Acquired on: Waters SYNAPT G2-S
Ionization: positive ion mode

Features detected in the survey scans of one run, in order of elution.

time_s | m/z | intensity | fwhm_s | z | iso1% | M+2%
94 | 251.137 | 2.6e3 | 15 | - | - | -
94 | 341.048 | 2.3e3 | 20 | - | - | -
94 | 143.035 | 2.2e3 | 23 | - | - | -
94 | 279.094 | 2.1e3 | 74 | - | - | -
94 | 155.082 | 1.6e3 | 16 | - | - | -
94 | 167.033 | 1.6e3 | 20 | - | - | -
94 | 195.913 | 1.4e3 | 28 | - | - | -
94 | 187.108 | 1.3e3 | 20 | - | - | -
94 | 113.964 | 1.1e3 | 44 | - | - | -
94 | 287.102 | 8.2e2 | 53 | - | - | -
94 | 182.997 | 6.5e2 | 20 | - | - | -
94 | 190.934 | 5.9e2 | 23 | - | - | -
94 | 126.972 | 5.8e2 | 31 | - | - | -
94 | 159.958 | 5.5e2 | 28 | - | - | -
94 | 301.138 | 5.3e2 | 16 | - | - | -
94 | 151.923 | 4.9e2 | 25 | - | - | -
99 | 159.066 | 1.8e3 | 20 | - | - | -
99 | 129.014 | 1.6e3 | 12 | - | - | -
99 | 137.988 | 1.1e3 | 41 | - | - | -
99 | 212.103 | 8.6e2 | 15 | - | - | -
102 | 413.265 | 8.6e2 | 20 | - | - | -
107 | 283.139 | 2.6e3 | 20 | - | - | -
107 | 210.076 | 2.3e3 | 32 | - | - | -
110 | 379.086 | 2.5e3 | 33 | - | - | -
110 | 230.081 | 2.5e3 | 50 | - | - | -
110 | 206.082 | 2.0e3 | 46 | - | - | -
110 | 137.072 | 1.9e3 | 13 | - | - | -
115 | 222.075 | 2.8e3 | 25 | - | - | -
115 | 126.055 | 2.6e3 | 12 | - | - | -
115 | 241.069 | 2.4e3 | 24 | - | - | -
115 | 204.087 | 2.1e3 | 12 | - | - | -
115 | 262.107 | 2.0e3 | 54 | - | - | -
115 | 140.071 | 2.0e3 | 32 | - | - | -
115 | 183.065 | 1.7e3 | 46 | - | - | -
115 | 124.076 | 1.6e3 | 17 | - | - | -
115 | 205.048 | 1.4e3 | 29 | - | - | -
115 | 122.061 | 1.4e3 | 29 | - | - | -
119 | 264.086 | 2.7e3 | 20 | - | - | -
119 | 122.026 | 2.7e3 | 40 | - | - | -
119 | 292.119 | 2.6e3 | 34 | - | - | -
119 | 283.075 | 2.5e3 | 34 | - | - | -
119 | 222.113 | 2.5e3 | 29 | - | - | -
119 | 367.101 | 2.2e3 | 17 | - | - | -
119 | 383.096 | 2.1e3 | 44 | - | - | -
119 | 243.082 | 2.1e3 | 24 | - | - | -
119 | 178.123 | 2.0e3 | 24 | - | - | -
119 | 264.123 | 2.0e3 | 62 | - | - | -
119 | 413.106 | 1.7e3 | 29 | - | - | -
119 | 268.118 | 1.5e3 | 25 | - | - | -
119 | 186.021 | 1.4e3 | 29 | - | - | -
119 | 286.073 | 1.4e3 | 24 | - | - | -
119 | 199.059 | 1.4e3 | 32 | - | - | -
123 | 178.086 | 2.6e3 | 46 | - | - | -
123 | 257.101 | 2.5e3 | 29 | - | - | -
123 | 267.083 | 2.3e3 | 32 | - | - | -
123 | 340.149 | 2.2e3 | 20 | - | - | -
123 | 253.069 | 2.2e3 | 25 | - | - | -
123 | 252.123 | 2.2e3 | 41 | - | - | -
123 | 453.101 | 2.1e3 | 34 | - | - | -
123 | 161.060 | 1.8e3 | 46 | - | - | -
127 | 278.103 | 2.4e3 | 17 | - | - | -
127 | 280.117 | 1.9e3 | 41 | - | - | -
127 | 437.106 | 1.5e3 | 29 | - | - | -
131 | 471.218 | 2.8e3 | 20 | - | - | -
131 | 181.086 | 2.7e3 | 32 | - | - | -
131 | 175.112 | 1.9e3 | 20 | - | - | -
131 | 313.162 | 1.8e3 | 32 | - | - | -
136 | 227.139 | 2.8e3 | 44 | - | - | -
136 | 255.121 | 1.3e3 | 29 | - | - | -
139 | 276.124 | 1.9e3 | 46 | - | - | -
144 | 242.081 | 2.3e3 | 29 | - | - | -
148 | 199.097 | 2.5e3 | 29 | - | - | -
148 | 328.118 | 2.2e3 | 17 | - | - | -
148 | 183.101 | 2.1e3 | 58 | - | - | -
148 | 306.136 | 2.0e3 | 29 | - | - | -
148 | 251.090 | 1.9e3 | 37 | - | - | -
148 | 173.133 | 1.7e3 | 37 | - | - | -
148 | 233.154 | 1.0e3 | 85 | - | - | -
148 | 399.105 | 8.4e2 | 54 | - | - | -
151 | 249.147 | 2.7e3 | 20 | - | - | -
151 | 305.100 | 2.2e3 | 32 | - | - | -
151 | 189.091 | 2.2e3 | 32 | - | - | -
151 | 161.097 | 2.0e3 | 74 | - | - | -
151 | 283.152 | 1.8e3 | 24 | - | - | -
151 | 293.136 | 1.5e3 | 64 | - | - | -
151 | 318.227 | 1.3e3 | 25 | - | - | -
151 | 237.111 | 1.1e3 | 49 | - | - | -
151 | 255.066 | 9.6e2 | 36 | - | - | -
151 | 209.154 | 8.7e2 | 62 | - | - | -
151 | 245.081 | 7.7e2 | 65 | - | - | -
156 | 159.118 | 2.6e3 | 29 | - | - | -
156 | 279.085 | 1.7e3 | 32 | - | - | -
156 | 277.106 | 1.5e3 | 29 | - | - | -
156 | 109.102 | 1.3e3 | 61 | - | - | -
156 | 251.163 | 1.3e3 | 62 | - | - | -
156 | 215.144 | 8.1e2 | 65 | - | - | -
160 | 309.180 | 1.4e3 | 25 | - | - | -
160 | 229.086 | 8.3e2 | 25 | - | - | -
160 | 453.173 | 7.1e2 | 80 | - | - | -
165 | 201.164 | 1.7e3 | 29 | - | - | -
165 | 195.101 | 1.0e3 | 57 | - | - | -
165 | 143.086 | 8.3e2 | 53 | - | - | -
168 | 387.127 | 2.5e3 | 24 | - | - | -
168 | 121.102 | 2.4e3 | 49 | - | - | -
168 | 137.097 | 2.2e3 | 61 | - | - | -
168 | 131.086 | 2.1e3 | 69 | - | - | -
168 | 189.128 | 2.0e3 | 41 | - | - | -
168 | 161.133 | 1.9e3 | 32 | - | - | -
168 | 209.129 | 1.9e3 | 29 | - | - | -
168 | 147.117 | 1.9e3 | 45 | - | - | -
168 | 151.112 | 1.7e3 | 29 | - | - | -
168 | 129.069 | 1.6e3 | 24 | - | - | -
168 | 163.113 | 1.6e3 | 49 | - | - | -
168 | 141.070 | 7.5e2 | 52 | - | - | -
168 | 187.113 | 7.2e2 | 49 | - | - | -
173 | 231.101 | 1.3e3 | 90 | - | - | -
173 | 175.076 | 1.1e3 | 42 | - | - | -
173 | 231.065 | 8.4e2 | 28 | - | - | -
173 | 201.956 | 6.1e2 | 169 | - | - | -
176 | 249.074 | 2.7e3 | 25 | - | - | -
176 | 277.142 | 1.1e3 | 93 | - | - | -
176 | 279.158 | 5.5e2 | 65 | - | - | -
180 | 251.126 | 2.7e3 | 77 | - | - | -
180 | 235.096 | 2.5e3 | 24 | - | - | -
180 | 209.081 | 2.1e3 | 64 | - | - | -
180 | 319.130 | 1.2e3 | 15 | - | - | -
180 | 355.134 | 6.2e2 | 32 | - | - | -
180 | 195.087 | 6.1e2 | 108 | - | - | -
185 | 135.081 | 2.3e3 | 83 | - | - | -
185 | 187.127 | 8.1e2 | 60 | - | - | -
185 | 138.056 | 7.6e2 | 32 | - | - | -
185 | 307.152 | 7.5e2 | 68 | - | - | -
185 | 275.092 | 5.7e2 | 40 | - | - | -
185 | 309.081 | 5.0e2 | 40 | - | - | -
188 | 287.126 | 2.2e3 | 32 | - | - | -
188 | 311.183 | 2.1e3 | 20 | - | - | -
188 | 407.129 | 2.0e3 | 20 | - | - | -
188 | 463.121 | 1.7e3 | 25 | - | - | -
188 | 234.082 | 1.1e3 | 28 | - | - | -
188 | 393.191 | 9.4e2 | 24 | - | - | -
188 | 217.123 | 9.2e2 | 24 | - | - | -
193 | 311.147 | 2.3e3 | 28 | - | - | -
193 | 411.164 | 1.8e3 | 17 | - | - | -
193 | 265.144 | 1.7e3 | 20 | - | - | -
193 | 173.097 | 1.2e3 | 28 | - | - | -
193 | 447.125 | 9.5e2 | 28 | - | - | -
193 | 465.173 | 9.1e2 | 40 | - | - | -
193 | 370.131 | 8.4e2 | 40 | - | - | -
193 | 429.172 | 7.8e2 | 25 | - | - | -
193 | 302.142 | 6.7e2 | 25 | - | - | -
193 | 291.157 | 4.9e2 | 57 | - | - | -
197 | 153.056 | 2.5e3 | 15 | - | - | -
197 | 337.163 | 1.2e3 | 40 | - | - | -
197 | 217.085 | 1.2e3 | 44 | - | - | -
197 | 313.111 | 1.1e3 | 37 | - | - | -
197 | 159.081 | 5.8e2 | 20 | - | - | -
197 | 217.106 | 5.3e2 | 81 | - | - | -
201 | 253.106 | 2.5e3 | 15 | - | - | -
201 | 273.168 | 1.9e3 | 15 | - | - | -
201 | 132.081 | 1.7e3 | 20 | - | - | -
201 | 501.173 | 1.1e3 | 25 | - | - | -
201 | 331.231 | 1.1e3 | 57 | - | - | -
201 | 136.932 | 8.2e2 | 177 | - | - | -
201 | 391.138 | 6.8e2 | 28 | - | - | -
205 | 287.147 | 2.6e3 | 17 | - | - | -
205 | 293.172 | 2.4e3 | 20 | - | - | -
205 | 229.142 | 1.4e3 | 25 | - | - | -
205 | 244.098 | 1.1e3 | 20 | - | - | -
205 | 428.161 | 9.6e2 | 15 | - | - | -
205 | 333.133 | 5.9e2 | 24 | - | - | -
208 | 239.126 | 2.1e3 | 20 | - | - | -
208 | 250.113 | 1.5e3 | 45 | - | - | -
208 | 259.097 | 1.4e3 | 35 | - | - | -
208 | 203.071 | 1.4e3 | 24 | - | - | -
208 | 401.118 | 1.4e3 | 28 | - | - | -
208 | 353.123 | 7.1e2 | 17 | - | - | -
208 | 467.156 | 6.8e2 | 45 | - | - | -
208 | 195.138 | 6.3e2 | 45 | - | - | -
208 | 309.182 | 6.0e2 | 56 | - | - | -
213 | 117.070 | 2.7e3 | 17 | - | - | -
213 | 429.186 | 2.3e3 | 28 | - | - | -
213 | 469.177 | 1.8e3 | 28 | - | - | -
213 | 288.127 | 1.7e3 | 25 | - | - | -
213 | 247.096 | 1.6e3 | 32 | - | - | -
213 | 139.077 | 1.2e3 | 20 | - | - | -
213 | 203.180 | 9.3e2 | 48 | - | - | -
213 | 303.171 | 5.8e2 | 25 | - | - | -
213 | 371.167 | 5.5e2 | 41 | - | - | -
213 | 279.120 | 4.4e2 | 56 | - | - | -
217 | 447.197 | 2.3e3 | 13 | - | - | -
217 | 309.167 | 1.9e3 | 28 | - | - | -
217 | 327.169 | 1.7e3 | 25 | - | - | -
217 | 231.062 | 1.2e3 | 37 | - | - | -
217 | 427.228 | 8.8e2 | 23 | - | - | -
217 | 448.253 | 8.7e2 | 28 | - | - | -
217 | 257.081 | 8.7e2 | 28 | - | - | -
217 | 210.116 | 8.2e2 | 43 | - | - | -
217 | 209.941 | 3.9e2 | 40 | - | - | -
221 | 261.110 | 1.8e3 | 17 | - | - | -
221 | 394.198 | 1.5e3 | 25 | - | - | -
225 | 305.135 | 2.0e3 | 23 | - | - | -
225 | 203.069 | 1.6e3 | 16 | - | - | -
225 | 267.157 | 1.5e3 | 37 | - | - | -
225 | 365.120 | 1.3e3 | 28 | - | - | -
225 | 144.993 | 1.0e3 | 186 | - | - | -
225 | 168.103 | 7.1e2 | 45 | - | - | -
225 | 156.042 | 3.5e2 | 16 | - | - | -
230 | 469.198 | 2.5e3 | 28 | - | - | -
230 | 237.185 | 2.0e3 | 20 | - | - | -
230 | 499.119 | 1.6e3 | 16 | - | - | -
230 | 401.142 | 1.5e3 | 28 | - | - | -
230 | 209.154 | 1.1e3 | 20 | - | - | -
230 | 173.079 | 9.3e2 | 52 | - | - | -
230 | 505.126 | 6.2e2 | 36 | - | - | -
230 | 220.111 | 4.2e2 | 33 | - | - | -
230 | 101.940 | 3.7e2 | 41 | - | - | -
233 | 121.102 | 2.8e3 | 16 | - | - | -
233 | 405.114 | 2.8e3 | 23 | - | - | -
233 | 223.096 | 2.7e3 | 16 | - | - | -
233 | 313.163 | 2.5e3 | 23 | - | - | -
233 | 271.152 | 2.0e3 | 28 | - | - | -
233 | 191.941 | 1.1e3 | 25 | - | - | -
233 | 335.146 | 8.4e2 | 43 | - | - | -
233 | 147.045 | 7.2e2 | 36 | - | - | -
233 | 477.136 | 5.1e2 | 41 | - | - | -
233 | 159.081 | 4.1e2 | 16 | - | - | -
233 | 141.019 | 4.0e2 | 36 | - | - | -
237 | 189.091 | 2.4e3 | 28 | - | - | -
237 | 263.090 | 2.1e3 | 20 | - | - | -
237 | 421.111 | 1.3e3 | 15 | - | - | -
237 | 141.959 | 1.2e3 | 194 | - | - | -
237 | 266.107 | 9.0e2 | 25 | - | - | -
237 | 268.124 | 8.5e2 | 20 | - | - | -
237 | 110.009 | 3.0e2 | 20 | - | - | -
241 | 328.212 | 2.7e3 | 25 | - | - | -
241 | 443.153 | 1.7e3 | 20 | - | - | -
241 | 423.127 | 1.7e3 | 32 | - | - | -
241 | 282.222 | 3.9e2 | 33 | - | - | -
241 | 524.253 | 3.1e2 | 21 | - | - | -
241 | 116.952 | 2.7e2 | 40 | - | - | -
250 | 471.184 | 2.7e3 | 25 | - | - | -
250 | 485.199 | 5.0e2 | 20 | - | - | -
250 | 217.086 | 3.6e2 | 23 | - | - | -
253 | 399.161 | 2.7e3 | 25 | - | - | -
253 | 140.069 | 2.5e3 | 194 | - | - | -
253 | 548.269 | 2.1e3 | 16 | - | - | -
253 | 331.163 | 2.0e3 | 23 | - | - | -
253 | 182.058 | 1.8e3 | 16 | - | - | -
253 | 151.076 | 1.7e3 | 25 | - | - | -
253 | 287.089 | 1.5e3 | 16 | - | - | -
253 | 257.136 | 8.9e2 | 15 | - | - | -
253 | 181.933 | 4.4e2 | 36 | - | - | -
258 | 523.253 | 1.4e3 | 23 | - | - | -
258 | 473.240 | 1.0e3 | 40 | - | - | -
258 | 279.157 | 5.2e2 | 28 | - | - | -
258 | 156.043 | 5.2e2 | 93 | - | - | -
261 | 221.116 | 1.7e3 | 45 | - | - | -
261 | 221.079 | 1.7e3 | 25 | - | - | -
261 | 467.150 | 1.1e3 | 12 | 1 | 25 | -
265 | 103.055 | 2.5e3 | 20 | - | - | -
265 | 168.102 | 2.1e3 | 20 | - | - | -
265 | 413.142 | 1.9e3 | 28 | - | - | -
265 | 280.087 | 1.3e3 | 15 | - | - | -
265 | 344.242 | 1.1e3 | 17 | - | - | -
265 | 165.070 | 6.4e2 | 28 | - | - | -
265 | 297.165 | 5.3e2 | 53 | - | - | -
265 | 309.178 | 4.0e2 | 53 | - | - | -
269 | 128.062 | 2.6e3 | 17 | - | - | -
269 | 187.112 | 2.4e3 | 20 | - | - | -
269 | 157.102 | 2.4e3 | 17 | - | - | -
269 | 175.112 | 2.1e3 | 17 | - | - | -
269 | 109.102 | 2.0e3 | 32 | - | - | -
269 | 189.128 | 2.0e3 | 20 | - | - | -
269 | 173.096 | 1.9e3 | 17 | - | - | -
269 | 235.096 | 1.8e3 | 28 | - | - | -
269 | 173.133 | 1.8e3 | 20 | - | - | -
269 | 237.147 | 1.6e3 | 28 | - | - | -
269 | 153.070 | 1.6e3 | 28 | - | - | -
269 | 161.096 | 1.5e3 | 17 | - | - | -
269 | 121.102 | 1.5e3 | 17 | - | - | -
269 | 189.091 | 1.5e3 | 20 | - | - | -
269 | 171.117 | 1.5e3 | 28 | - | - | -
269 | 145.064 | 1.5e3 | 17 | - | - | -
269 | 141.070 | 1.3e3 | 35 | - | - | -
269 | 169.101 | 1.3e3 | 25 | - | - | -
269 | 207.138 | 1.2e3 | 33 | - | - | -
269 | 217.123 | 1.2e3 | 28 | - | - | -
269 | 203.143 | 1.1e3 | 33 | - | - | -
269 | 155.086 | 9.7e2 | 25 | - | - | -
269 | 301.162 | 9.4e2 | 32 | - | - | -
269 | 201.091 | 9.1e2 | 36 | - | - | -
269 | 185.133 | 8.4e2 | 32 | - | - | -
269 | 245.117 | 7.7e2 | 33 | - | - | -
273 | 195.138 | 2.2e3 | 12 | - | - | -
273 | 115.039 | 7.3e2 | 35 | - | - | -
278 | 407.132 | 2.1e3 | 25 | - | - | -
278 | 137.060 | 1.6e3 | 25 | - | - | -
278 | 112.957 | 1.0e3 | 153 | - | - | -
278 | 371.170 | 4.4e2 | 35 | - | - | -
281 | 387.163 | 9.8e2 | 16 | - | - | -
281 | 287.102 | 7.8e2 | 96 | - | - | -
281 | 192.949 | 5.8e2 | 73 | - | - | -
281 | 261.131 | 2.8e2 | 48 | - | - | -
286 | 273.110 | 2.6e3 | 15 | - | - | -
286 | 223.133 | 2.6e3 | 20 | - | - | -
286 | 201.128 | 2.5e3 | 15 | - | - | -
286 | 143.086 | 1.7e3 | 15 | - | - | -
286 | 147.081 | 1.4e3 | 15 | - | - | -
286 | 191.143 | 1.2e3 | 40 | - | - | -
286 | 232.996 | 1.0e3 | 28 | - | - | -
286 | 129.071 | 5.9e2 | 20 | - | - | -
286 | 113.941 | 4.8e2 | 36 | - | - | -
286 | 177.090 | 2.8e2 | 36 | - | - | -
290 | 333.131 | 2.8e3 | 12 | - | - | -
290 | 453.209 | 1.7e3 | 40 | - | - | -
290 | 223.907 | 7.9e2 | 121 | - | - | -
293 | 247.097 | 1.3e3 | 20 | - | - | -
293 | 356.243 | 1.0e3 | 20 | - | - | -
293 | 189.094 | 8.1e2 | 33 | - | - | -
293 | 184.886 | 5.3e2 | 71 | - | - | -
293 | 247.893 | 2.3e2 | 36 | - | - | -
298 | 190.934 | 1.9e3 | 106 | - | - | -
298 | 307.116 | 1.7e3 | 12 | - | - | -
298 | 121.065 | 1.6e3 | 20 | - | - | -
298 | 163.076 | 1.4e3 | 12 | - | - | -
298 | 172.071 | 6.2e2 | 21 | - | - | -
301 | 151.076 | 2.7e3 | 12 | - | - | -
301 | 278.103 | 9.8e2 | 20 | - | - | -
301 | 120.082 | 9.0e2 | 21 | - | - | -
301 | 309.937 | 3.7e2 | 36 | - | - | -
301 | 153.066 | 3.5e2 | 28 | - | - | -
301 | 275.130 | 2.8e2 | 28 | - | - | -
301 | 286.921 | 2.7e2 | 56 | - | - | -
306 | 517.072 | 2.4e3 | 25 | - | - | -
306 | 532.029 | 2.4e3 | 25 | - | - | -
306 | 199.022 | 2.1e3 | 20 | - | - | -
306 | 168.103 | 1.7e3 | 36 | - | - | -
306 | 149.097 | 1.5e3 | 16 | - | - | -
306 | 245.117 | 1.3e3 | 16 | - | - | -
306 | 121.102 | 1.2e3 | 21 | - | - | -
306 | 126.972 | 1.2e3 | 227 | - | - | -
306 | 161.060 | 1.2e3 | 16 | - | - | -
306 | 108.081 | 1.2e3 | 36 | - | - | -
306 | 263.127 | 9.6e2 | 21 | - | - | -
306 | 573.057 | 9.5e2 | 25 | - | - | -
306 | 130.967 | 8.0e2 | 189 | - | - | -
306 | 219.032 | 7.7e2 | 16 | - | - | -
306 | 411.237 | 4.4e2 | 36 | - | - | -
306 | 214.986 | 4.0e2 | 61 | - | - | -
306 | 196.097 | 3.7e2 | 20 | - | - | -
306 | 361.152 | 3.4e2 | 20 | - | - | -
306 | 277.106 | 2.7e2 | 25 | - | - | -
306 | 357.843 | 2.3e2 | 31 | - | - | -
306 | 313.107 | 2.2e2 | 20 | - | - | -
309 | 265.143 | 2.3e3 | 16 | - | - | -
309 | 117.935 | 1.0e3 | 177 | - | - | -
309 | 263.090 | 9.0e2 | 40 | - | - | -
309 | 179.066 | 3.1e2 | 31 | - | - | -
314 | 268.911 | 1.5e3 | 89 | - | - | -
314 | 218.929 | 1.5e3 | 77 | - | - | -
314 | 151.923 | 1.0e3 | 125 | - | - | -
314 | 245.165 | 8.8e2 | 33 | - | - | -
314 | 208.944 | 6.7e2 | 71 | - | - | -
314 | 191.940 | 5.5e2 | 71 | - | - | -
314 | 237.935 | 5.2e2 | 149 | - | - | -
314 | 103.055 | 2.9e2 | 20 | - | - | -
317 | 113.964 | 2.6e3 | 232 | - | - | -
317 | 236.939 | 1.1e3 | 117 | - | - | -
317 | 158.962 | 1.0e3 | 70 | - | - | -
317 | 159.957 | 9.7e2 | 126 | - | - | -
317 | 167.918 | 7.4e2 | 164 | - | - | -
317 | 209.929 | 5.1e2 | 101 | - | - | -
317 | 214.918 | 4.5e2 | 68 | - | - | -
317 | 117.960 | 3.8e2 | 53 | - | - | -
317 | 422.228 | 3.4e2 | 20 | - | - | -
317 | 135.992 | 3.4e2 | 40 | - | - | -
321 | 429.173 | 2.5e3 | 20 | - | - | -
321 | 383.133 | 2.3e3 | 15 | - | - | -
321 | 233.079 | 2.3e3 | 28 | - | - | -
321 | 299.200 | 1.8e3 | 23 | - | - | -
321 | 207.102 | 1.6e3 | 25 | - | - | -
321 | 125.987 | 1.2e3 | 297 | - | - | -
321 | 253.196 | 1.0e3 | 20 | - | - | -
321 | 318.228 | 8.7e2 | 20 | - | - | -
321 | 142.967 | 7.9e2 | 181 | - | - | -
321 | 131.951 | 5.8e2 | 166 | - | - | -
321 | 191.071 | 4.7e2 | 33 | - | - | -
321 | 110.009 | 3.9e2 | 64 | - | - | -
326 | 235.169 | 2.7e3 | 25 | - | - | -
326 | 433.183 | 2.0e3 | 21 | - | - | -
326 | 125.097 | 1.4e3 | 28 | - | - | -
326 | 245.894 | 8.8e2 | 64 | - | - | -
326 | 250.901 | 7.0e2 | 132 | - | - | -
326 | 209.939 | 6.4e2 | 104 | - | - | -
326 | 370.223 | 6.3e2 | 48 | - | - | -
326 | 181.933 | 5.3e2 | 68 | - | - | -
326 | 149.908 | 3.8e2 | 28 | - | - | -
326 | 220.112 | 3.7e2 | 68 | - | - | -
326 | 213.922 | 3.3e2 | 53 | - | - | -
326 | 111.970 | 2.8e2 | 28 | - | - | -
